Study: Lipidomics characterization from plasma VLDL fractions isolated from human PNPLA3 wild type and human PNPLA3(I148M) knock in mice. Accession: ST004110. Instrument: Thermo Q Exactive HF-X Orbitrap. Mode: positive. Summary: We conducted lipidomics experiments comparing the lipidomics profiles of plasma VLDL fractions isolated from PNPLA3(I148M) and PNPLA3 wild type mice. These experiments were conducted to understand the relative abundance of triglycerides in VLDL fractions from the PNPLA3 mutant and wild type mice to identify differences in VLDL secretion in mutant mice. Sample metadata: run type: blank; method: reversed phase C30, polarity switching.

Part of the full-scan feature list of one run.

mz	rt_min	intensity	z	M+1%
1158.0118	14.49	4.7e5	1	89
998.8862	14.49	4.4e5	1	59
985.2555	14.49	4.4e5	-	-
246.2139	14.49	4.3e5	-	-
245.9712	14.49	4.2e5	-	-
1096.9709	14.49	4.0e5	1	79
1053.9271	14.49	3.5e5	-	-
224.8685	14.49	3.3e5	-	-
294.1548	14.49	2.9e5	-	-
246.2219	14.49	2.9e5	-	-
270.2425	14.49	2.1e5	-	-
317.1567	14.49	2.0e5	-	-
251.7098	14.49	2.0e5	-	-
461.4465	14.49	1.8e5	-	-
759.6728	14.49	1.8e5	-	-
430.3641	14.49	1.8e5	-	-
356.2851	14.49	1.6e5	-	-
311.1825	14.49	1.6e5	-	-
1067.9443	14.51	4.8e5	-	-
359.1673	14.51	2.9e5	-	-
251.4587	14.51	2.9e5	-	-
243.0193	14.51	2.6e5	-	-
1009.9608	14.51	2.4e5	-	-
478.4813	14.51	2.3e5	-	-
1085.9607	14.51	2.3e5	-	-
531.5251	14.51	2.0e5	-	-
251.4663	14.51	1.8e5	-	-
283.1874	14.51	1.7e5	-	-
315.1223	14.51	1.7e5	-	-
645.6296	14.51	1.6e5	-	-
664.6436	14.51	1.3e5	-	-
384.3257	14.52	4.8e5	-	-
1007.9426	14.52	3.7e5	-	-
1112.9662	14.52	2.6e5	-	-
415.2113	14.52	2.4e5	-	-
743.6773	14.52	1.9e5	-	-
230.1751	14.52	1.8e5	-	-
961.8911	14.54	4.3e5	1	54
1051.9717	14.54	3.2e5	1	71
224.8657	14.54	2.4e5	-	-
265.2385	14.54	2.0e5	-	-
776.5742	14.54	1.7e5	-	-
1047.9745	14.54	1.7e5	-	-
228.1167	14.54	1.6e5	-	-
1008.9539	14.55	4.3e5	-	-
1022.9589	14.55	3.4e5	-	-
1048.9757	14.55	2.8e5	-	-
1021.9602	14.55	2.8e5	-	-
329.1932	14.55	2.2e5	-	-
549.4824	14.55	1.9e5	-	-
453.3979	14.55	1.7e5	-	-
203.1502	14.55	1.3e5	-	-
719.6501	14.57	1.8e5	-	-
207.1492	14.57	1.4e5	-	-
381.3401	14.57	1.3e5	-	-
219.1450	14.58	2.5e5	-	-
205.0748	14.58	1.5e5	-	-
452.3581	14.58	1.5e5	-	-
705.5908	14.59	2.5e5	-	-
215.2199	14.59	1.7e5	-	-
267.1568	14.59	1.7e5	-	-
429.3187	14.61	1.4e5	-	-
269.1606	14.63	1.6e5	-	-
271.1762	14.63	1.5e5	-	-
307.0312	14.64	1.4e5	-	-
201.0082	14.64	1.3e5	-	-
249.1707	14.66	1.7e5	-	-
409.3117	14.66	1.7e5	-	-
329.0049	14.66	1.5e5	-	-
335.2190	14.66	1.5e5	-	-
279.1573	14.66	1.3e5	-	-
214.0896	14.67	1.9e5	-	-
339.3732	14.67	1.5e5	-	-
254.1609	14.67	1.4e5	-	-
339.1389	14.68	2.3e5	-	-
800.6165	14.68	1.4e5	-	-
301.1619	14.70	2.0e5	-	-
560.5251	14.71	3.1e5	-	-
669.6204	14.71	1.6e5	-	-
743.6781	14.71	1.2e5	-	-
257.1723	14.73	1.8e5	-	-
731.6861	14.73	1.8e5	-	-
983.2590	14.73	1.7e5	-	-
226.0992	14.73	1.4e5	-	-
546.2856	14.73	1.3e5	-	-
331.0313	14.73	1.3e5	-	-
209.1647	14.73	1.3e5	-	-
230.1751	14.73	1.2e5	-	-
277.0692	14.74	2.1e5	-	-
281.1219	14.74	2.0e5	-	-
239.0801	14.74	2.0e5	-	-
565.4803	14.74	1.9e5	-	-
275.2772	14.74	1.9e5	-	-
343.0447	14.74	1.8e5	-	-
204.1239	14.74	1.5e5	-	-
625.5773	14.76	2.0e5	-	-
645.4980	14.76	1.7e5	-	-
287.1464	14.76	1.6e5	-	-
673.5294	14.76	1.5e5	-	-
240.1706	14.77	1.4e5	-	-
311.2557	14.79	1.8e5	-	-
228.1168	14.79	1.6e5	-	-
333.2396	14.79	1.6e5	-	-
255.1449	14.80	1.3e5	-	-
432.2805	14.83	1.7e5	-	-
313.1983	14.83	1.7e5	-	-
294.2277	14.83	1.5e5	-	-
726.6112	14.83	1.3e5	-	-
345.0470	14.83	1.3e5	-	-
275.2774	14.85	1.5e5	-	-
740.5779	14.85	1.3e5	-	-
233.1535	14.85	1.3e5	-	-
313.1618	14.86	1.5e5	-	-
202.1436	14.86	1.5e5	-	-
258.1560	14.86	1.4e5	-	-
923.2923	14.88	3.8e5	1	64
633.6299	14.88	2.1e5	-	-
231.1591	14.88	1.8e5	-	-
327.0080	14.88	1.5e5	-	-
343.2242	14.88	1.4e5	-	-
922.2913	14.89	2.7e5	-	-
689.6431	14.89	2.0e5	-	-
744.5538	14.91	3.2e5	-	-
265.2385	14.91	1.4e5	-	-
585.4771	14.95	2.2e5	-	-
244.1404	14.95	2.0e5	-	-
315.1223	14.95	1.9e5	-	-
239.0800	14.95	1.5e5	-	-
297.1218	14.96	2.7e5	-	-
437.3609	14.96	2.4e5	-	-
279.1064	14.96	1.6e5	-	-
532.5298	14.98	2.7e5	-	-
308.2432	14.98	2.4e5	-	-
489.4779	14.98	2.2e5	-	-
667.6637	14.98	2.0e5	-	-
285.2980	14.98	1.9e5	-	-
285.1668	14.99	3.1e5	-	-
256.0867	14.99	2.9e5	-	-
257.1359	14.99	2.4e5	-	-
629.5033	14.99	2.3e5	-	-
747.5657	14.99	2.2e5	-	-
325.1982	14.99	2.1e5	-	-
260.1353	14.99	2.1e5	-	-
307.2488	14.99	2.0e5	-	-
283.1874	14.99	1.8e5	-	-
294.2276	14.99	1.7e5	-	-
536.5040	15.01	3.2e5	-	-
211.1804	15.01	3.0e5	-	-
563.1659	15.01	2.7e5	-	-
351.3297	15.01	2.7e5	-	-
726.4621	15.01	2.2e5	-	-
340.3321	15.01	2.0e5	-	-
323.1824	15.01	1.9e5	-	-
741.1947	15.01	1.8e5	-	-
341.1091	15.02	4.9e5	-	-
503.1076	15.02	4.7e5	-	-
283.2244	15.02	2.9e5	-	-
366.1393	15.02	2.9e5	-	-
809.2334	15.02	2.8e5	-	-
213.1709	15.02	2.6e5	-	-
210.1601	15.02	2.5e5	-	-
373.1829	15.02	2.5e5	-	-
432.2805	15.02	2.2e5	-	-
405.1255	15.02	2.0e5	-	-
319.2842	15.02	2.0e5	-	-
252.1446	15.02	1.9e5	-	-
724.5159	15.02	1.8e5	-	-
372.2800	15.02	1.7e5	-	-
293.1721	15.02	1.7e5	-	-
681.5947	15.02	1.6e5	-	-
240.1704	15.02	1.5e5	-	-
725.1641	15.04	3.6e5	-	-
425.3662	15.04	3.1e5	-	-
262.1129	15.04	3.1e5	-	-
363.3103	15.04	3.0e5	-	-
339.1775	15.04	2.7e5	-	-
240.1806	15.04	2.5e5	-	-
799.2490	15.04	2.3e5	-	-
517.2565	15.04	2.2e5	-	-
669.6207	15.04	2.2e5	-	-
313.1982	15.04	2.1e5	-	-
747.5251	15.04	2.0e5	-	-
521.4854	15.04	1.9e5	-	-
341.2294	15.04	1.9e5	-	-
252.1809	15.04	1.8e5	-	-
221.1759	15.04	1.8e5	-	-
255.1449	15.04	1.7e5	-	-
256.1907	15.04	1.7e5	-	-
265.2385	15.04	1.7e5	-	-
388.2540	15.05	2.8e5	-	-
246.2427	15.05	2.4e5	-	-
557.4460	15.05	2.3e5	-	-
265.1657	15.05	2.3e5	-	-
344.0470	15.05	2.3e5	-	-
255.0749	15.05	2.0e5	-	-
551.2407	15.05	2.0e5	-	-
302.3052	15.05	2.0e5	-	-
567.4919	15.05	1.9e5	-	-
339.3732	15.05	1.8e5	-	-
214.1800	15.05	1.5e5	-	-
740.5788	15.07	2.3e5	-	-
265.0907	15.10	1.7e5	-	-
337.2344	15.10	1.5e5	-	-
275.1238	15.10	1.4e5	-	-
761.6721	15.11	2.1e5	-	-
542.4266	15.11	2.0e5	-	-
512.3011	15.11	1.6e5	-	-
279.1814	15.11	1.6e5	-	-
281.1721	15.11	1.5e5	-	-
283.2128	15.13	1.6e5	-	-
309.1305	15.13	1.5e5	-	-
307.2489	15.13	1.5e5	-	-
706.5941	15.13	1.3e5	-	-
309.2276	15.14	1.7e5	-	-
1027.9131	15.14	1.7e5	-	-
776.5744	15.14	1.5e5	-	-
222.1349	15.14	1.2e5	-	-
313.1618	15.16	1.7e5	-	-
204.1594	15.16	1.6e5	-	-
266.1966	15.16	1.2e5	-	-
311.2557	15.17	1.7e5	-	-
814.7150	15.19	1.2e5	-	-
1001.9055	15.20	1.7e5	-	-
228.1168	15.20	1.6e5	-	-
343.2241	15.20	1.3e5	-	-
267.1931	15.20	1.3e5	-	-
751.6327	15.20	1.2e5	-	-
204.1238	15.20	1.2e5	-	-
317.1568	15.23	2.0e5	-	-
266.1727	15.23	1.6e5	-	-
203.1503	15.23	1.4e5	-	-
285.2981	15.24	1.6e5	-	-
231.1200	15.24	1.6e5	-	-
366.1394	15.24	1.5e5	-	-
681.5934	15.24	1.5e5	-	-
384.3471	15.24	1.3e5	-	-
323.1824	15.24	1.3e5	-	-
606.6020	15.26	1.7e5	-	-
295.2127	15.26	1.3e5	-	-
327.1775	15.28	2.0e5	-	-
270.2426	15.28	1.6e5	-	-
243.0427	15.28	1.2e5	-	-
241.1294	15.29	1.8e5	-	-
562.5757	15.29	1.4e5	-	-
393.3381	15.31	3.6e5	-	-
226.0120	15.31	1.8e5	-	-
226.1297	15.35	1.6e5	-	-
724.5174	15.35	1.3e5	-	-
1248.3594	15.36	3.2e5	1	101
736.6410	15.36	1.3e5	-	-
1291.3833	15.38	2.0e5	1	112
667.6636	15.38	1.9e5	-	-
345.1883	15.38	1.8e5	-	-
740.5782	15.38	1.5e5	-	-
207.1492	15.38	1.3e5	-	-
268.1020	15.38	1.3e5	-	-
227.2117	15.38	1.2e5	-	-
1241.2759	15.39	3.5e5	1	120
1263.3696	15.39	2.3e5	1	83
289.1621	15.39	2.1e5	-	-
345.0470	15.39	1.8e5	-	-
211.0926	15.39	1.6e5	-	-
333.2397	15.41	1.6e5	-	-
689.5245	15.41	1.5e5	-	-
731.6866	15.42	1.6e5	-	-
1033.8888	15.42	1.5e5	-	-
413.3237	15.42	1.4e5	-	-
228.1168	15.42	1.3e5	-	-
266.1967	15.42	1.2e5	-	-
343.0448	15.44	1.7e5	-	-
751.6328	15.44	1.6e5	-	-
407.3352	15.44	1.4e5	-	-
266.1474	15.44	1.3e5	-	-
231.1201	15.45	1.7e5	-	-
255.1449	15.45	1.6e5	-	-
222.1349	15.45	1.4e5	-	-
220.9346	15.45	1.2e5	-	-
719.6502	15.47	1.8e5	-	-
297.1670	15.47	1.7e5	-	-
311.1826	15.48	2.1e5	-	-
452.3582	15.48	1.9e5	-	-
258.1561	15.48	1.7e5	-	-
747.6806	15.48	1.5e5	-	-
313.1167	15.48	1.4e5	-	-
277.2019	15.48	1.4e5	-	-
338.2175	15.48	1.3e5	-	-
327.1776	15.50	1.8e5	-	-
275.1236	15.50	1.7e5	-	-
414.2696	15.50	1.6e5	-	-
215.2199	15.50	1.5e5	-	-
204.1239	15.50	1.4e5	-	-
429.3185	15.50	1.4e5	-	-
546.2854	15.50	1.3e5	-	-
307.0313	15.50	1.3e5	-	-
549.4827	15.51	1.5e5	-	-
1056.2775	15.52	4.4e5	-	-
740.7004	15.52	1.8e5	-	-
248.1241	15.52	1.8e5	-	-
297.2033	15.52	1.6e5	-	-
302.2336	15.52	1.5e5	-	-
430.3643	15.52	1.4e5	-	-
321.2643	15.52	1.3e5	-	-
323.2189	15.52	1.3e5	-	-
437.1933	15.52	1.2e5	-	-
281.1220	15.54	2.0e5	-	-
233.1535	15.54	1.6e5	-	-
366.1393	15.54	1.6e5	-	-
309.1305	15.54	1.6e5	-	-
814.7147	15.54	1.5e5	-	-
293.1723	15.54	1.5e5	-	-
521.4543	15.55	2.1e5	-	-
255.0749	15.55	1.9e5	-	-
596.5984	15.55	1.8e5	-	-
307.2490	15.55	1.6e5	-	-
240.1807	15.55	1.4e5	-	-
268.1020	15.55	1.4e5	-	-
255.2178	15.57	1.7e5	-	-
323.1455	15.57	1.7e5	-	-
372.2802	15.57	1.4e5	-	-
1033.8894	15.58	3.2e5	-	-
776.5740	15.58	1.7e5	-	-
311.2559	15.58	1.7e5	-	-
422.3839	15.58	1.7e5	-	-
295.2491	15.58	1.5e5	-	-
736.6415	15.58	1.5e5	-	-
834.6163	15.58	1.5e5	-	-
240.1899	15.58	1.4e5	-	-
354.2850	15.58	1.2e5	-	-
469.3931	15.60	2.0e5	-	-
267.1568	15.60	1.7e5	-	-
685.2041	15.60	1.7e5	-	-
428.3887	15.61	2.3e5	-	-
280.1760	15.61	1.6e5	-	-
313.1619	15.63	1.5e5	-	-
228.1457	15.63	1.2e5	-	-
751.6330	15.64	1.7e5	-	-
293.2698	15.64	1.6e5	-	-
313.9962	15.64	1.4e5	-	-
517.5089	15.64	1.4e5	-	-
1034.8922	15.66	2.4e5	-	-
202.1437	15.66	1.7e5	-	-
216.1457	15.66	1.4e5	-	-
227.2117	15.66	1.3e5	-	-
761.6711	15.67	2.2e5	-	-
747.6803	15.67	1.7e5	-	-
295.2127	15.67	1.7e5	-	-
240.1529	15.67	1.7e5	-	-
256.1908	15.67	1.6e5	-	-
364.3053	15.67	1.4e5	-	-
309.2033	15.69	1.9e5	-	-
271.1765	15.69	1.5e5	-	-
1001.9060	15.69	1.4e5	-	-
201.0084	15.69	1.4e5	-	-
390.2977	15.69	1.4e5	-	-
818.2256	15.70	4.3e5	1	69
681.5942	15.70	1.7e5	-	-
323.2191	15.70	1.3e5	-	-
759.6736	15.72	2.1e5	-	-
634.6335	15.72	1.7e5	-	-
564.5562	15.72	1.6e5	-	-
512.3010	15.72	1.4e5	-	-
673.5303	15.72	1.4e5	-	-
266.1475	15.72	1.3e5	-	-
241.0957	15.73	1.4e5	-	-
287.1466	15.74	1.9e5	-	-
297.2035	15.74	1.4e5	-	-
339.2139	15.74	1.4e5	-	-
220.9346	15.74	1.4e5	-	-
293.1723	15.76	1.5e5	-	-
659.6304	15.77	2.9e5	-	-
224.8650	15.77	1.6e5	-	-
329.0291	15.79	1.6e5	-	-
776.5744	15.79	1.4e5	-	-
245.1721	15.79	1.2e5	-	-
643.6109	15.80	3.3e5	-	-
730.6595	15.80	1.7e5	-	-
1003.8424	15.80	1.7e5	-	-
214.1801	15.80	1.7e5	-	-
266.1966	15.80	1.2e5	-	-
621.6297	15.82	3.8e5	-	-
546.5457	15.82	1.6e5	-	-
281.1722	15.83	1.5e5	-	-
224.1502	15.83	1.3e5	-	-
512.3014	15.85	1.5e5	-	-
761.6733	15.86	1.9e5	-	-
204.1595	15.86	1.5e5	-	-
337.2345	15.86	1.5e5	-	-
257.1360	15.88	2.1e5	-	-
235.1916	15.88	1.6e5	-	-
343.0449	15.88	1.6e5	-	-
664.6440	15.88	1.5e5	-	-
743.6779	15.88	1.5e5	-	-
567.4920	15.88	1.4e5	-	-
409.1982	15.88	1.4e5	-	-
327.2015	15.88	1.4e5	-	-
632.5823	15.89	2.8e5	-	-
996.3102	15.89	2.7e5	1	94
601.4721	15.89	2.1e5	-	-
291.2537	15.89	1.8e5	-	-
517.5097	15.89	1.6e5	-	-
